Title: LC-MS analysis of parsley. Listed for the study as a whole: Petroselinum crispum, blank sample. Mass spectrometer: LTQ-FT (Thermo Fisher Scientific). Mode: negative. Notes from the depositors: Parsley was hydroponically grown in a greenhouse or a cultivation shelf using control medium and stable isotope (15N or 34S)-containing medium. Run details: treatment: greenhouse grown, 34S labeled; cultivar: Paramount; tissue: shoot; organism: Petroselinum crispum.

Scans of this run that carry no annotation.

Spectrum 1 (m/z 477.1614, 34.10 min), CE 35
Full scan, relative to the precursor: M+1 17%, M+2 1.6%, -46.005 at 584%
|mass|Intensity|
|---|---|
|183.8930|22|
|307.0722|22|
|345.3347|16|
|346.3876|36|
|357.1719|22|
|367.2891|17|
|380.2354|22|
|388.1871|83|
|391.2385|100|
|411.7884|42|
|417.1578|44|
|417.9605|23|
|419.1765|50|
|422.8876|21|
|431.6844|51|
|432.3353|83|
|459.2284|18|
|460.5184|16|

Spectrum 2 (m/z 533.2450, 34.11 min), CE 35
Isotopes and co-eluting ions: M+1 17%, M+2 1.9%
|mass|Intensity|
|---|---|
|487.7563|33|
|488.3896|100|

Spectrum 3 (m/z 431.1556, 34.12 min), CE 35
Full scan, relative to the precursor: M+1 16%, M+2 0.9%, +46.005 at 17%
|mass|Intensity|
|---|---|
|130.9176|32|
|132.0178|7|
|143.0446|9|
|144.0794|5|
|148.9092|82|
|149.9029|29|
|150.9763|10|
|160.8629|15|
|178.9284|9|
|191.0835|29|
|191.9884|15|
|193.1156|7|
|251.9688|5|
|293.3052|6|
|294.2028|4|
|299.1266|51|
|300.1069|100|
|301.2021|50|

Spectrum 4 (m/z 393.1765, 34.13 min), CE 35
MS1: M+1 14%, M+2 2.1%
|mass|Intensity|
|---|---|
|143.1891|10|
|194.0252|7|
|252.9503|6|
|267.0474|16|
|281.9344|6|
|300.0472|71|
|305.3017|4|
|312.2413|5|
|313.2550|11|
|314.2334|10|
|327.2608|6|
|330.3449|8|
|331.2702|53|
|345.2608|100|
|347.3700|39|
|348.3297|64|
|375.2389|25|

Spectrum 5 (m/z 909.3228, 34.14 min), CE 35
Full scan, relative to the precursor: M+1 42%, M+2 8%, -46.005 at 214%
|mass|Intensity|
|---|---|
|447.0757|48|
|453.0721|63|
|477.1973|100|
|485.0138|75|
|495.5048|47|
|497.9778|26|
|551.2958|29|
|584.7075|29|
|596.2541|60|
|630.8848|26|
|637.1948|26|
|639.2288|93|
|670.9251|37|
|672.9464|26|
|739.4434|26|
|783.5472|44|
|865.2769|93|
|891.3929|53|

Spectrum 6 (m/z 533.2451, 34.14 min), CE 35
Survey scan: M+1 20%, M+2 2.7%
|mass|Intensity|
|---|---|
|487.5425|11|
|488.3069|100|
|516.2130|5|

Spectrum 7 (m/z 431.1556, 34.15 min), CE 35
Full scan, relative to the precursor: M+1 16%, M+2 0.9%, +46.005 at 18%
|mass|Intensity|
|---|---|
|130.9361|23|
|132.0112|10|
|132.9475|7|
|143.0772|11|
|148.9490|100|
|150.0137|34|
|151.0085|15|
|160.8095|14|
|179.0300|7|
|190.9919|34|
|191.9879|20|
|251.0334|8|
|251.9062|9|
|252.9979|6|
|299.0947|49|
|300.1667|97|
|301.1740|64|
|415.2805|7|

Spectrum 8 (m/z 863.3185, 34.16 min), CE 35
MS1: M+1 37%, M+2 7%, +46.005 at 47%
|mass|Intensity|
|---|---|
|483.9481|20|
|487.1935|100|
|503.1456|15|
|512.1561|47|
|534.2502|21|
|627.3906|23|
|673.3069|17|
|674.4323|26|
|702.8072|17|
|734.9664|48|
|766.6801|29|
|771.3318|17|
|775.9724|27|
|802.4646|29|
|820.1378|34|
|834.1685|62|
|846.4803|32|
|849.5922|27|

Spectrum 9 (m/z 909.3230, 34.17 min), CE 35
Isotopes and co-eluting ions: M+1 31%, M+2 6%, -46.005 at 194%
|mass|Intensity|
|---|---|
|375.0424|22|
|455.0961|48|
|469.2117|43|
|484.3864|54|
|485.2168|70|
|537.0639|49|
|566.2359|100|
|579.7669|37|
|605.4621|42|
|607.3120|23|
|609.4352|25|
|660.3351|52|
|733.2549|61|
|747.3203|46|
|750.5904|63|
|763.2918|32|
|777.0423|40|
|892.4246|30|

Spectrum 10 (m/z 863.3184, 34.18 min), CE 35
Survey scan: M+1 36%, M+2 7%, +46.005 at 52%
|mass|Intensity|
|---|---|
|305.2056|26|
|374.2520|19|
|430.9424|17|
|484.3190|14|
|506.4506|20|
|561.3259|11|
|688.3231|16|
|692.7836|14|
|749.2469|16|
|774.3094|30|
|777.9993|26|
|799.9642|13|
|802.8896|27|
|818.0102|11|
|820.0234|16|
|834.5089|15|
|846.2249|100|
|849.0171|34|

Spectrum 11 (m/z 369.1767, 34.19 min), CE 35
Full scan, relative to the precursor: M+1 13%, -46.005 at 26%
|mass|Intensity|
|---|---|
|163.1724|13|
|222.9673|16|
|285.2173|22|
|291.1897|13|
|293.2874|10|
|308.9868|16|
|311.2758|18|
|325.0433|93|
|326.2014|10|
|351.2852|100|
|354.1154|8|

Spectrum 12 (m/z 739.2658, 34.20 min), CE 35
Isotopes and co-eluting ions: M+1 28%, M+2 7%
|mass|Intensity|
|---|---|
|262.9808|5|
|431.1903|100|
|607.3552|5|
|720.2427|4|
|721.2207|9|

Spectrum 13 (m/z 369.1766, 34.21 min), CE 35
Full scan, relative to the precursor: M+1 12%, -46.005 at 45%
|mass|Intensity|
|---|---|
|237.1610|18|
|297.0982|27|
|309.0957|27|
|323.3185|100|
|324.9966|29|
|339.3818|14|
|341.4004|26|
|351.2231|63|

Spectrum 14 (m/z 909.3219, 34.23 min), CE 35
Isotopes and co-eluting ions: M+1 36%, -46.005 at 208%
|mass|Intensity|
|---|---|
|432.1841|29|
|460.2634|40|
|477.1947|55|
|477.8480|21|
|486.1005|100|
|538.3777|51|
|594.3110|21|
|621.3377|41|
|670.1176|67|
|786.4001|48|
|866.4559|26|
|892.3627|24|

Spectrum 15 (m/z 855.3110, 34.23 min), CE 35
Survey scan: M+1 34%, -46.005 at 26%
|mass|Intensity|
|---|---|
|422.6672|28|
|423.2833|100|
|484.0093|11|
|499.0009|14|
|513.1664|5|
|539.2615|5|
|727.3840|8|
|792.5735|6|
|793.3858|5|
|795.4323|5|
|811.4244|21|
|822.7074|18|
|837.2986|38|

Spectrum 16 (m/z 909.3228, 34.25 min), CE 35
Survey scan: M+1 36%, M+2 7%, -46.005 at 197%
|mass|Intensity|
|---|---|
|483.9155|21|
|486.1791|20|
|550.3651|38|
|610.1881|21|
|778.2054|100|
|787.1818|16|

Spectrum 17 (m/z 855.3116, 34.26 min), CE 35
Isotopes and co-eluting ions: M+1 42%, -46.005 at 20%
|mass|Intensity|
|---|---|
|423.2378|100|
|679.2292|8|
|731.1220|6|
|810.9230|8|
|823.3648|5|
|837.2186|14|

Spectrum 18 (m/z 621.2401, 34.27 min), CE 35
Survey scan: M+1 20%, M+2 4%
|mass|Intensity|
|---|---|
|189.1462|16|
|327.1949|13|
|377.1339|11|
|431.2874|100|
|432.3603|10|
|433.1323|17|
|459.3879|5|
|534.0853|5|
|559.6558|4|
|573.2361|20|
|577.2259|42|
|603.3422|13|

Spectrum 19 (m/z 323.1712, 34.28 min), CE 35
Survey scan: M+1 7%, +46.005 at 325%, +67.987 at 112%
|mass|Intensity|
|---|---|
|101.0171|22|
|112.9028|22|
|119.0247|20|
|130.8420|5|
|143.0341|18|
|148.9756|4|
|158.9660|8|
|161.0378|100|
|178.9951|15|

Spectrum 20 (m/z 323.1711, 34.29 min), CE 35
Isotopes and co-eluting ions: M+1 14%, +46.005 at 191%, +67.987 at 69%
|mass|Intensity|
|---|---|
|100.9444|23|
|113.0055|22|
|118.9814|21|
|130.9403|7|
|143.0560|15|
|160.9654|100|
|178.9650|17|

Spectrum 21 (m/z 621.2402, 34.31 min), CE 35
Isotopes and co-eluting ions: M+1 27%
|mass|Intensity|
|---|---|
|187.1096|6|
|189.1735|17|
|301.1341|9|
|377.1940|29|
|431.2878|100|
|433.2911|15|
|455.2485|6|
|475.1054|7|
|489.1534|7|
|523.5004|4|
|534.0878|5|
|573.2361|24|
|575.2403|6|
|577.2999|52|
|589.0770|10|
|603.3441|15|

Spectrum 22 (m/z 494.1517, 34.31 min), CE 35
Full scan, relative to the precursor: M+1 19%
|mass|Intensity|
|---|---|
|256.0086|10|
|259.2297|6|
|281.1585|6|
|294.3392|4|
|300.1229|5|
|335.1640|9|
|353.4056|6|
|361.1478|5|
|375.2017|8|
|406.1633|5|
|431.2670|100|
|448.0528|41|
|450.2732|6|
|464.3097|7|
|475.1110|18|
|476.1398|37|
|478.3075|8|
|485.0547|7|

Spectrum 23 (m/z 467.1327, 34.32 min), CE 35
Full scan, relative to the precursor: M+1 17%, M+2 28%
|mass|Intensity|
|---|---|
|295.2690|9|
|305.2483|12|
|381.2210|8|
|407.2218|6|
|423.1994|15|
|431.2495|100|
|449.1803|16|

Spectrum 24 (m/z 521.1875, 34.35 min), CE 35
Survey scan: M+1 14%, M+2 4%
|mass|Intensity|
|---|---|
|173.0080|12|
|174.9243|6|
|193.0388|5|
|215.1522|8|
|235.0253|12|
|337.0496|7|
|359.1953|7|
|390.3258|14|
|403.2754|40|
|405.2103|24|
|411.2013|7|
|431.2789|6|
|459.2481|11|
|461.1470|33|
|475.2757|7|
|477.1256|13|
|484.9849|33|
|503.2430|100|

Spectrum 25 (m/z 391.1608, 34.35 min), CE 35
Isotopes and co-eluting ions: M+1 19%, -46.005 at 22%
|mass|Intensity|
|---|---|
|194.9404|8|
|209.1915|9|
|211.0646|55|
|224.1310|10|
|227.0244|10|
|229.1396|12|
|233.0832|14|
|271.2357|18|
|299.0002|7|
|300.8266|26|
|303.0504|6|
|331.0911|100|
|344.0203|8|
|345.2922|33|
|355.3664|17|
|361.2910|7|
|373.2486|58|
|376.3394|18|

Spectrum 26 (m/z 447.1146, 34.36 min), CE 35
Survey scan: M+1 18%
|mass|Intensity|
|---|---|
|151.0707|8|
|152.0023|16|
|152.9423|100|
|162.9321|21|
|177.0300|8|
|178.9497|12|
|207.0069|7|
|241.1330|7|
|267.1391|24|
|284.0767|12|
|285.1533|58|
|315.1690|9|
|327.1474|7|
|331.1990|6|
|401.2599|8|
|403.2188|13|
|409.2759|12|
|429.2034|12|

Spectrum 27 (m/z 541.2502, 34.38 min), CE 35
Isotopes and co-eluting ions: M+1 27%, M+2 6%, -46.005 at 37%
|mass|Intensity|
|---|---|
|283.0017|8|
|325.1923|5|
|379.1980|12|
|495.3516|100|
|497.2542|13|
|505.1971|5|
|523.2942|8|

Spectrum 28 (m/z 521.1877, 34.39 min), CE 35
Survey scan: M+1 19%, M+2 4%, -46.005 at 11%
|mass|Intensity|
|---|---|
|156.9790|14|
|173.0907|26|
|174.9299|20|
|235.2656|6|
|338.0975|6|
|345.2722|6|
|358.2698|8|
|403.0341|41|
|405.2461|34|
|411.2680|6|
|461.2823|61|
|463.3122|14|
|475.2463|14|
|477.1213|32|
|483.0797|6|
|485.2312|39|
|502.6027|28|
|503.3053|100|

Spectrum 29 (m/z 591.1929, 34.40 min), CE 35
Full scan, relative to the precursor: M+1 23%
|mass|Intensity|
|---|---|
|178.9681|45|
|221.2098|11|
|315.1414|8|
|349.1595|14|
|367.1722|5|
|383.1517|20|
|391.2088|7|
|411.2018|100|
|447.2919|9|
|473.3528|16|
|503.0692|10|
|507.2053|7|
|529.0037|8|
|531.2374|43|
|545.2199|30|
|547.1406|40|
|559.1625|7|
|573.3049|81|

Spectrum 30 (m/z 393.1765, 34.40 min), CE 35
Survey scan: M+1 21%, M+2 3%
|mass|Intensity|
|---|---|
|249.0392|11|
|267.1450|100|
|303.0407|5|
|333.0846|5|
|347.2834|39|
|349.3651|18|
|361.2741|6|
|363.3126|32|
|375.1661|48|
